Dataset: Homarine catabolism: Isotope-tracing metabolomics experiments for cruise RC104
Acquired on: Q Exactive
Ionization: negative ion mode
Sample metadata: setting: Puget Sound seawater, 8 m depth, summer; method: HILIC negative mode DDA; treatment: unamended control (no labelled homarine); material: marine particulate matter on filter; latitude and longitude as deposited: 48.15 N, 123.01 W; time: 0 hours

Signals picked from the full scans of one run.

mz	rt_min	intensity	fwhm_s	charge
156.0557	24.37	3.6e4	9	-
147.0553	24.38	7.2e4	24	-
122.0428	24.38	6.2e4	60	-
128.0090	24.38	4.7e4	7	-
195.0880	24.38	4.3e4	65	-
152.0343	24.38	2.7e4	9	-
143.1066	24.41	6.0e4	82	-
89.0343	24.41	4.0e4	40	-
158.0562	24.41	3.2e4	14	-
186.0512	24.42	4.9e4	27	-
184.0355	24.42	4.9e4	38	-
123.0318	24.42	2.9e4	7	-
114.0548	24.44	5.0e4	23	-
125.0538	24.44	4.8e4	21	-
165.0660	24.44	4.0e4	57	-
136.0393	24.46	5.3e4	37	-
204.0521	24.46	4.4e4	8	-
288.9198	24.46	4.0e4	5	-
246.0994	24.46	3.7e4	10	-
105.0180	24.48	4.8e4	20	-
109.0224	24.49	6.0e4	12	-
259.9194	24.49	4.5e4	7	-
146.0461	24.49	3.6e4	21	-
126.0661	24.51	6.0e4	12	-
63.9994	24.51	5.6e4	20	-
110.0364	24.51	4.3e4	47	-
151.0332	24.51	4.0e4	17	-
295.9225	24.53	6.1e4	13	-
142.0499	24.53	4.2e4	58	-
193.0359	24.53	3.9e4	10	-
211.2790	24.53	3.7e4	21	-
131.0239	24.53	3.4e4	13	-
206.0678	24.55	7.3e4	22	-
148.0142	24.55	7.3e4	23	-
219.0519	24.55	6.9e4	9	-
211.0621	24.55	6.3e4	9	-
183.0515	24.55	4.5e4	39	-
129.0909	24.55	4.0e4	61	-
96.0271	24.58	7.9e4	25	-
83.0319	24.58	7.9e4	11	-
93.0193	24.58	7.0e4	27	-
287.9229	24.58	6.4e4	12	-
117.0446	24.58	6.1e4	21	-
183.0403	24.58	5.9e4	27	-
181.0610	24.58	4.9e4	39	-
61.9981	24.60	6.8e4	13	-
206.0565	24.60	6.5e4	17	-
185.0460	24.60	5.7e4	40	-
223.0832	24.62	8.0e4	22	-
121.0283	24.62	7.0e4	68	-
120.9711	24.64	8.1e4	41	-
500.8151	24.64	7.9e4	22	-
235.0833	24.64	6.4e4	10	-
199.0618	24.64	6.3e4	22	-
157.1224	24.64	5.8e4	73	-
84.0442	24.64	5.7e4	27	-
179.0453	24.64	5.6e4	7	-
174.0413	24.64	5.5e4	24	-
124.9980	24.64	5.3e4	21	-
463.3501	24.64	4.8e4	6	-
230.0679	24.66	7.2e4	16	-
210.0514	24.66	6.9e4	11	-
134.9719	24.66	5.2e4	13	-
96.0442	24.67	7.9e4	21	-
87.0268	24.67	7.1e4	24	-
95.9789	24.67	5.1e4	10	-
61.0046	24.67	4.0e4	15	-
142.0400	24.71	7.4e4	32	-
159.0402	24.71	7.3e4	21	-
131.0450	24.73	8.2e4	31	-
220.0836	24.73	7.9e4	6	-
172.0620	24.73	7.8e4	6	-
119.0351	24.73	7.6e4	48	-
207.0881	24.73	7.2e4	59	-
124.0028	24.73	6.7e4	39	-
124.9821	24.73	6.5e4	13	-
104.0340	24.73	6.4e4	22	-
230.9471	24.73	6.3e4	11	-
160.9533	24.74	7.0e4	58	-
215.0092	24.76	7.5e4	24	-
579.8221	24.76	7.2e4	4	-
109.0143	24.77	8.0e4	33	-
192.0771	24.77	7.8e4	88	-
61.9981	24.77	7.0e4	17	-
89.0344	24.77	6.2e4	10	-
174.0300	24.78	7.7e4	22	-
284.4069	24.80	8.0e4	25	-
184.0066	24.82	8.0e4	25	-
419.8668	24.84	6.4e4	26	-
206.0564	24.86	7.7e4	7	-
200.0570	24.86	5.0e4	8	-
203.9859	24.87	7.8e4	11	-
108.0384	24.87	7.1e4	7	-
633.2935	24.89	7.6e4	7	-
159.0401	24.89	7.1e4	8	-
574.8195	24.89	5.9e4	15	-
206.0677	24.92	6.5e4	11	-
